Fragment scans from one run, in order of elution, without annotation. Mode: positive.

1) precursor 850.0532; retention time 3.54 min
(808.000,100)
(850.052,43)
(808.988,18)
(675.958,16)
(664.055,9)
(622.518,8)
(89.016,7)
(523.952,7)
(699.050,7)
(543.758,7)
(695.964,7)
(431.958,7)
(559.987,7)
(80.031,7)

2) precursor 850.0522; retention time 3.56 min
(808.002,100)
(675.976,21)
(808.997,14)
(126.052,10)
(563.960,10)
(479.740,8)
(846.789,8)
(838.793,7)
(449.852,6)
(650.813,6)
(724.771,6)
(212.912,6)
(804.120,6)
(465.440,6)

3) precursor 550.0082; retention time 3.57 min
(526.994,100)
(526.503,40)
(531.509,37)
(527.984,23)
(532.000,21)
(539.997,20)
(517.993,17)
(527.485,17)
(453.941,15)
(478.179,15)
(115.938,14)
(537.529,14)
(115.958,14)
(422.149,13)

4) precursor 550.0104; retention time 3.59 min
(526.986,100)
(115.959,47)
(528.980,22)
(531.511,20)
(510.491,19)
(519.500,17)
(525.989,17)
(528.499,16)
(383.946,15)
(431.952,14)
(185.949,14)
(527.976,13)
(537.486,12)
(175.007,11)

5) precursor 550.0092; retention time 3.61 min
(526.990,100)
(527.499,46)
(526.513,31)
(115.960,22)
(540.511,21)
(531.500,17)
(519.003,16)
(151.987,14)
(316.135,14)
(441.994,14)
(468.090,14)
(526.059,14)
(245.850,13)
(424.853,13)

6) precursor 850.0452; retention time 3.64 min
(808.000,100)
(850.047,18)
(809.013,15)
(788.704,8)
(319.931,7)
(810.024,7)
(819.208,6)
(773.551,6)
(675.987,5)
(407.107,5)
(436.947,5)
(807.218,5)
(295.096,5)
(509.936,5)

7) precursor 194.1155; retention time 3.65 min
(194.118,100)
(135.040,21)
(176.026,15)
(136.047,9)
(78.985,7)
(150.933,7)
(153.978,5)
(148.974,5)
(151.972,5)
(163.070,5)
(152.948,4)
(173.792,4)
(128.920,3)
(176.989,3)

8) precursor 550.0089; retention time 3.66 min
(526.995,100)
(526.505,30)
(115.958,29)
(527.493,22)
(531.499,22)
(519.506,18)
(545.959,18)
(532.011,17)
(320.945,13)
(449.450,12)
(496.250,12)
(167.937,11)
(229.919,11)
(541.037,10)

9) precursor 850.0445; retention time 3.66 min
(808.003,100)
(808.999,54)
(850.056,27)
(597.842,15)
(675.989,14)
(431.951,12)
(694.016,12)
(637.339,11)
(352.072,11)
(316.923,10)
(543.962,10)
(605.960,10)
(563.973,9)
(754.677,9)

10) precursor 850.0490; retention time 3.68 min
(808.005,100)
(850.055,56)
(809.018,37)
(676.983,16)
(622.666,15)
(730.915,15)
(189.051,14)
(481.883,14)
(207.013,13)
(789.322,13)
(415.700,12)
(757.040,12)
(489.121,12)
(807.883,12)

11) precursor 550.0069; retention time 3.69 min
(526.990,100)
(133.968,12)
(526.497,12)
(540.507,11)
(531.497,10)
(307.084,10)
(548.228,9)
(246.914,8)
(366.037,7)
(333.122,7)
(380.930,7)
(198.108,7)
(333.020,7)
(171.071,7)

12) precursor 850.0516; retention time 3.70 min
(808.000,100)
(850.050,40)
(808.993,25)
(563.980,15)
(270.212,13)
(637.916,12)
(562.834,9)
(213.981,9)
(156.101,9)
(318.884,8)
(472.990,8)
(291.994,7)
(695.983,7)
(829.269,7)

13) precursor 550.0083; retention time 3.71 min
(526.990,100)
(527.491,64)
(531.502,55)
(115.959,49)
(527.995,49)
(152.054,20)
(526.502,20)
(533.530,18)
(453.484,16)
(532.272,15)
(395.911,13)
(538.889,13)
(539.500,13)
(342.821,12)

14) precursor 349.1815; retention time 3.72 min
(349.185,100)
(248.141,12)
(330.889,11)
(347.201,11)
(241.105,8)
(161.994,8)
(287.020,8)
(260.039,7)
(116.068,7)
(128.006,7)
(135.114,7)
(202.967,7)
(224.970,7)
(143.080,6)

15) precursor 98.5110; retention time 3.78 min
(96.008,100)
(87.005,59)
(77.999,22)
(77.002,21)
(90.947,19)
(81.958,17)

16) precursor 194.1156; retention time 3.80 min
(194.117,100)
(105.069,13)
(155.051,12)
(133.083,12)
(135.041,12)
(149.920,9)
(171.981,8)
(175.011,7)
(117.085,7)
(134.962,7)
(184.966,7)
(89.059,6)
(112.953,5)

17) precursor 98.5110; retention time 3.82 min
(87.005,100)
(86.005,42)
(77.000,28)
(96.007,28)

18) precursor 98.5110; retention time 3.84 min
(87.003,100)
(82.995,73)
(96.008,72)
(77.998,47)

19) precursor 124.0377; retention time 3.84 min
(124.038,100)
(113.965,12)
(80.048,7)
(121.015,5)
(83.061,4)
(99.944,3)
(109.945,3)

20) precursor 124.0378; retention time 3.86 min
(124.038,100)
(113.960,11)
(80.052,6)
(114.031,5)
(91.026,4)
(93.014,4)
(101.010,4)
(106.029,3)
(99.950,2)

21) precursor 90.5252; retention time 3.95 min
(87.003,100)
(79.015,24)
(77.998,14)
(88.003,10)
(88.022,10)
(82.996,9)

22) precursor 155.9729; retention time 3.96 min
(155.973,100)
(132.958,76)
(111.985,46)
(142.954,22)
(145.058,22)
(131.972,17)
(129.993,17)
(150.974,15)
(131.962,14)
(112.975,12)
(139.018,12)
(154.076,12)
(98.958,12)
(113.955,10)

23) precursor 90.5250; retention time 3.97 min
(87.003,100)
(77.999,40)
(79.018,16)
(88.004,6)
(82.994,5)

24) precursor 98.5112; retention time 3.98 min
(87.006,100)
(88.004,91)
(77.999,90)

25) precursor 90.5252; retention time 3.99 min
(87.003,100)
(82.998,21)
(77.999,10)
(79.017,8)
(89.011,7)

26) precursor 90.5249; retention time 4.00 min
(87.005,100)
(78.000,21)
(88.022,12)
(88.003,10)
(82.997,7)

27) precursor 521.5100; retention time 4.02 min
(498.494,100)
(507.495,51)
(498.991,47)
(499.499,24)
(395.486,12)
(498.692,11)
(117.092,10)
(489.507,10)
(361.680,9)
(482.918,8)
(330.981,8)
(441.952,8)
(201.105,7)
(499.037,7)

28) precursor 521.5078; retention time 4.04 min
(498.493,100)
(507.499,43)
(498.997,11)
(247.928,10)
(509.989,9)
(456.366,8)
(501.005,8)
(257.907,8)
(510.771,6)
(431.019,6)
(507.713,6)
(201.913,5)
(319.934,5)
(479.542,5)

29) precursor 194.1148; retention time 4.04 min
(194.118,100)
(135.045,22)
(98.971,12)
(131.005,11)
(151.984,11)
(135.002,10)
(115.007,10)
(173.003,10)
(174.952,9)
(101.985,9)
(152.952,7)
(107.047,7)
(149.016,7)
(152.983,7)

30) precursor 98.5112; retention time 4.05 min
(87.003,100)
(96.006,73)

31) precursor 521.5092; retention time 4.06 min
(498.490,100)
(507.495,74)
(498.993,28)
(339.940,18)
(489.482,15)
(454.956,15)
(453.945,14)
(507.999,14)
(384.067,12)
(451.999,12)
(508.043,12)
(267.260,11)
(359.895,11)
(436.169,11)

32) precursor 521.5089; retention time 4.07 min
(498.494,100)
(507.490,26)
(498.986,14)
(492.953,12)
(248.915,11)
(510.017,11)
(340.975,10)
(447.925,8)
(507.994,8)
(321.926,8)
(489.488,8)
(388.987,8)
(95.010,8)
(516.510,8)

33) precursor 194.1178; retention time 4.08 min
(194.115,100)
(135.044,19)
(91.052,9)
(99.983,9)
(106.988,8)
(170.040,7)
(162.036,7)
(157.105,6)
(170.978,6)
(131.048,6)
(171.987,6)
(182.066,6)
(89.057,5)
(133.029,5)

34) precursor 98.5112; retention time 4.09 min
(87.000,100)
(96.010,80)

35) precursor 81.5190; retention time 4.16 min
(79.016,100)
(76.515,25)
(75.012,15)

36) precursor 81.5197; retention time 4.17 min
(79.017,100)

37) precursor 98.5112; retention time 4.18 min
(87.003,100)
(82.997,55)
(77.996,45)

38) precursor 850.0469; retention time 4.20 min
(808.002,100)
(850.049,36)
(675.984,9)
(800.864,8)
(809.007,7)
(175.991,6)
(727.370,6)
(572.279,6)
(541.014,5)
(706.539,5)
(654.803,5)
(698.850,5)
(706.612,5)
(768.493,5)

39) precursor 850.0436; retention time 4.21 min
(807.995,100)
(809.048,27)
(808.934,22)
(564.495,16)
(655.971,14)
(675.986,13)
(248.968,12)
(595.150,12)
(808.060,12)
(582.905,11)
(603.982,11)
(302.989,11)
(365.283,11)
(563.971,11)

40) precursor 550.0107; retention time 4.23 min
(526.994,100)
(527.492,42)
(115.957,29)
(531.511,28)
(140.997,26)
(525.998,21)
(133.968,19)
(437.279,19)
(247.933,18)
(387.652,16)
(245.932,16)
(405.491,14)
(536.305,14)
(511.026,13)

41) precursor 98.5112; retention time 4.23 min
(96.009,100)
(87.003,68)

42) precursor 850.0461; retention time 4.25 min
(807.996,100)
(850.039,34)
(543.951,14)
(809.004,10)
(675.967,10)
(563.973,10)
(208.930,8)
(508.154,8)
(319.935,8)
(563.291,7)
(611.142,7)
(808.405,7)
(760.005,7)
(771.335,7)

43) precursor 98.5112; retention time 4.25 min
(77.999,100)
(87.003,73)
(78.996,45)
(97.008,39)
(96.011,31)
(82.994,25)

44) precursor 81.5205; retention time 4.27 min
(79.017,100)
(76.515,5)

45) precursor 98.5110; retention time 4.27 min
(87.001,100)
(90.004,65)
(82.997,26)

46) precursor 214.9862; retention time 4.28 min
(191.969,100)
(173.960,77)
(209.982,44)
(172.953,42)
(155.972,32)
(150.966,26)
(214.987,26)
(142.952,24)
(149.942,22)
(174.986,16)
(132.958,13)
(133.926,13)
(131.948,13)
(173.913,12)

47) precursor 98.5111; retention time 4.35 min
(87.004,100)
(78.001,68)
(89.012,50)
(96.007,46)
(82.995,25)

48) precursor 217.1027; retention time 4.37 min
(217.101,100)
(132.960,29)
(174.978,21)
(142.956,17)
(98.973,15)
(133.052,13)
(193.018,13)
(198.984,13)
(140.003,12)
(158.019,12)
(111.980,11)
(194.001,11)
(156.963,10)
(200.091,10)

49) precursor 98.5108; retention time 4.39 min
(87.004,100)
(77.997,73)
(88.950,16)

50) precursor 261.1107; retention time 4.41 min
(98.973,100)
(177.006,47)
(219.099,34)
(229.809,17)
(195.018,16)
(219.050,14)
(158.019,14)
(218.946,13)
(205.937,13)
(200.023,11)
(149.988,11)
(158.995,10)
(219.027,10)
(194.974,9)

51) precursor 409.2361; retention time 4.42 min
(409.236,100)
(217.131,23)
(129.101,17)
(86.098,13)
(233.941,10)
(261.155,9)
(302.122,7)
(351.182,7)
(198.123,7)
(288.117,7)
(120.055,6)
(339.210,6)
(121.082,6)
(216.130,6)

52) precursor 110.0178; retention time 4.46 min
(96.010,100)
(99.010,70)
(87.002,56)
(99.944,50)
(110.017,32)
(88.021,29)
(97.011,27)
(98.008,27)
(82.998,20)
(99.121,18)

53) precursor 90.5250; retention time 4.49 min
(87.003,100)
(77.999,25)
(82.996,17)
(88.020,7)
(79.018,7)
(85.018,3)

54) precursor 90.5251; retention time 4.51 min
(87.003,100)
(77.998,44)
(88.023,15)
(79.017,15)
(83.001,12)
(77.982,9)

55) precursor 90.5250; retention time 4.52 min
(87.003,100)
(82.997,37)
(88.023,37)
(77.998,23)
(79.018,19)
(86.013,7)

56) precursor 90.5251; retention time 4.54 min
(87.004,100)
(77.999,63)
(79.017,21)
(88.025,13)

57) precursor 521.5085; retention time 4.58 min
(498.493,100)
(507.493,36)
(489.491,32)
(498.994,27)
(509.994,18)
(499.214,15)
(395.482,13)
(464.265,12)
(507.984,11)
(164.921,8)
(167.069,8)
(428.171,8)
(429.102,8)
(436.747,8)

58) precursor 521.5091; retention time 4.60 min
(498.496,100)
(507.498,88)
(499.001,35)
(507.997,24)
(395.992,18)
(150.965,14)
(390.173,13)
(460.926,13)
(439.045,13)
(459.913,13)
(384.959,13)
(296.997,12)
(499.490,12)
(502.755,12)

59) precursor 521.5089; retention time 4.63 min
(498.493,100)
(507.497,78)
(498.996,26)
(500.487,25)
(499.492,17)
(490.521,17)
(308.090,16)
(395.489,15)
(396.915,15)
(346.934,14)
(308.967,13)
(505.516,13)
(157.057,11)
(433.480,11)

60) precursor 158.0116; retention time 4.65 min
(98.975,100)
(117.071,15)
(158.008,15)
(116.986,15)
(106.962,14)
(125.000,12)
(155.046,11)
(113.098,11)
(133.948,10)
(111.040,10)
(118.966,10)
(74.923,10)
(134.993,10)
(115.953,9)

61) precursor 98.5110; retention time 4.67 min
(87.005,100)
(96.007,31)
(90.001,12)

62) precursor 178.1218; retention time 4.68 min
(178.120,100)
(119.049,30)
(165.992,11)
(149.014,10)
(174.007,9)
(90.018,8)
(145.054,8)
(105.034,8)
(97.989,8)
(76.927,6)
(116.059,5)

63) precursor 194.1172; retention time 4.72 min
(194.115,100)
(99.984,13)
(172.096,11)
(87.043,10)
(159.946,8)
(89.061,8)
(118.071,8)
(153.937,7)
(176.975,7)
(143.061,7)
(188.948,7)
(159.116,7)
(171.988,6)
(83.018,6)

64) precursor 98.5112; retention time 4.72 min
(87.003,100)
(96.007,70)
(95.030,54)
(76.998,46)

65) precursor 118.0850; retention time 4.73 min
(118.085,100)
(101.946,9)
(98.966,7)

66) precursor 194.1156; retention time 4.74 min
(194.117,100)
(135.045,49)
(154.967,8)
(166.104,7)
(177.024,7)
(153.979,6)
(176.978,6)
(152.975,6)
(192.011,5)
(128.983,5)
(161.091,5)
(170.941,5)
(89.057,5)
(131.067,5)

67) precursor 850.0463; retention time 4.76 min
(808.005,100)
(850.058,52)
(809.998,15)
(675.974,14)
(788.994,10)
(794.608,9)
(695.989,9)
(767.272,9)
(846.371,8)
(530.822,7)
(778.108,7)
(394.897,6)
(472.996,6)
(746.418,6)

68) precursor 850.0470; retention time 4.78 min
(807.999,100)
(850.048,53)
(809.010,31)
(581.947,11)
(196.110,10)
(328.907,10)
(801.415,10)
(649.868,9)
(675.982,9)
(694.908,9)
(175.099,8)
(215.973,8)
(245.939,8)
(431.946,8)

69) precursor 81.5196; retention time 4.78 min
(79.017,100)
(79.522,15)
(76.512,9)

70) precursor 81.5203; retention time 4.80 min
(79.018,100)
(78.922,8)
(79.303,7)
(79.087,4)
(79.126,4)
(79.156,3)

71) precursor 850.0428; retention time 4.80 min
(808.004,100)
(850.048,47)
(809.000,13)
(219.899,11)
(283.003,11)
(431.944,10)
(729.469,10)
(623.037,9)
(675.873,9)
(248.917,9)
(482.155,8)
(446.969,8)
(408.949,7)
(563.925,7)

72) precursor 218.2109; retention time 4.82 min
(218.210,100)
(177.012,11)
(211.983,10)
(134.027,9)
(214.993,9)
(90.943,9)
(171.089,9)
(133.962,8)
(135.002,8)
(140.001,8)
(115.999,8)
(183.016,8)
(195.975,7)
(97.989,7)

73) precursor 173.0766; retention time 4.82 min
(173.078,100)
(131.930,60)
(131.960,21)
(132.959,21)
(130.045,20)
(104.007,17)
(128.057,15)
(121.006,14)
(150.003,13)
(163.058,13)
(125.985,12)
(149.949,11)
(132.002,11)
(132.886,10)

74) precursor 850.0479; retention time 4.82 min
(808.003,100)
(850.046,42)
(809.012,12)
(618.400,7)
(462.361,7)
(572.964,7)
(583.974,6)
(347.981,6)
(603.936,6)
(746.610,6)
(760.447,6)
(655.973,5)
(236.959,5)
(597.353,5)

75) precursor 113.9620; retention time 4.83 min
(113.963,100)
(90.948,35)
(100.945,9)

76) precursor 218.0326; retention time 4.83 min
(158.012,100)
(135.926,71)
(177.007,68)
(174.186,39)
(141.071,37)
(203.107,37)
(140.997,34)
(164.063,34)
(183.099,34)
(97.991,33)
(140.001,32)
(159.007,32)
(91.058,31)
(116.000,31)

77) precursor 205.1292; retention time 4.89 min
(205.130,100)
(187.113,17)
(102.966,15)
(178.126,11)
(181.987,9)
(185.061,7)
(175.072,6)
(185.026,5)
(185.110,5)
(84.961,4)
(163.013,4)
(170.964,4)
(179.125,4)
(170.046,3)

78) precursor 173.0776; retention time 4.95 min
(173.077,100)
(131.932,17)
(149.003,15)
(149.959,11)
(126.030,10)
(149.937,10)
(102.974,8)
(142.951,8)
(150.022,8)
(146.995,8)
(132.002,5)
(154.998,5)
(153.948,5)
(167.945,5)

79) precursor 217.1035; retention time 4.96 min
(217.105,100)
(133.965,12)
(133.001,12)
(143.959,10)
(181.057,9)
(140.994,8)
(140.001,8)
(192.994,8)
(191.996,8)
(187.074,7)
(176.951,7)
(150.948,7)
(160.984,6)
(105.035,5)

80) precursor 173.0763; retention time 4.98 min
(173.077,100)
(131.929,40)
(149.941,39)
(132.003,28)
(88.947,13)
(149.005,13)
(130.992,12)
(131.028,12)
(113.096,12)
(152.056,12)
(150.017,11)
(120.949,10)
(137.965,9)
(145.988,8)

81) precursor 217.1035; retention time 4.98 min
(217.102,100)
(149.009,13)
(195.012,12)
(149.971,12)
(143.090,11)
(165.017,11)
(156.992,9)
(134.885,9)
(135.926,9)
(152.889,9)
(151.986,8)
(153.972,8)
(192.971,8)
(155.973,8)

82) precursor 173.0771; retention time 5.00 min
(173.077,100)
(131.926,47)
(133.928,24)
(132.003,17)
(149.006,15)
(150.970,15)
(132.936,13)
(90.906,12)
(107.074,11)
(149.944,11)
(130.060,10)
(117.067,10)
(129.018,9)
(87.044,8)

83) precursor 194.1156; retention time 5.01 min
(194.117,100)
(135.042,46)
(175.040,14)
(156.998,14)
(136.040,12)
(153.977,10)
(133.065,9)
(89.057,8)
(81.066,8)
(175.104,7)
(102.964,6)
(99.044,5)

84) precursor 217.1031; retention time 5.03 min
(217.103,100)
(133.925,15)
(116.072,13)
(153.132,13)
(173.001,12)
(157.010,12)
(116.981,11)
(156.974,11)
(123.971,11)
(194.955,10)
(139.997,10)
(84.957,9)
(155.971,9)
(175.930,9)

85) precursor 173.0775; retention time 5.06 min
(173.077,100)
(149.943,27)
(131.950,14)
(155.978,14)
(148.026,13)
(160.107,13)
(127.102,12)
(113.094,12)
(113.939,12)
(104.988,11)
(132.000,11)
(167.016,11)
(147.037,9)
(151.935,9)

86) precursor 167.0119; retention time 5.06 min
(84.960,100)
(125.985,62)
(143.996,48)
(130.998,24)
(162.011,19)
(80.947,12)
(131.970,10)
(152.987,10)
(113.985,9)

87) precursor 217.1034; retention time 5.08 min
(217.101,100)
(133.926,14)
(194.983,14)
(142.952,11)
(158.000,10)
(114.967,10)
(133.961,10)
(187.084,10)
(193.976,9)
(121.077,9)
(206.037,9)
(213.986,9)
(143.078,8)
(148.005,8)

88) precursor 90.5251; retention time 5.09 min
(87.003,100)
(77.998,31)
(88.021,6)
(79.017,6)

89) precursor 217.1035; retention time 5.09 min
(217.103,100)
(205.920,22)
(193.052,10)
(162.965,8)
(74.974,7)
(176.977,7)
(185.095,6)
(199.137,6)
(194.940,5)
(155.971,5)
(86.024,5)
(180.924,4)
(84.078,4)
(200.139,4)

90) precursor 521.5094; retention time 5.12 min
(498.493,100)
(507.499,50)
(498.998,15)
(510.002,9)
(442.481,9)
(489.989,7)
(501.531,7)
(167.937,7)
(498.349,7)
(465.025,6)
(472.933,6)
(184.941,6)
(322.074,6)
(408.109,6)

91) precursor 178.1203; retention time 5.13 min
(178.122,100)
(119.048,18)
(114.955,16)
(135.932,15)
(100.980,15)
(109.074,14)
(149.003,12)
(153.955,11)
(136.076,11)
(171.033,11)
(117.073,10)
(161.073,9)
(175.019,8)
(173.076,7)

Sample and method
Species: Mus musculus
Instrument: Bruker impact HD (Q-TOF)
Study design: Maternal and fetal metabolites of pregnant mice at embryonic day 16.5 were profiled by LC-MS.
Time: embryonic day 16.5
Study: Maternal and fetal metabolites GF/SPF E16.5 (mouse)
Tags: Fetomaternal, Germ-Free, Pregnancy, Microbiome
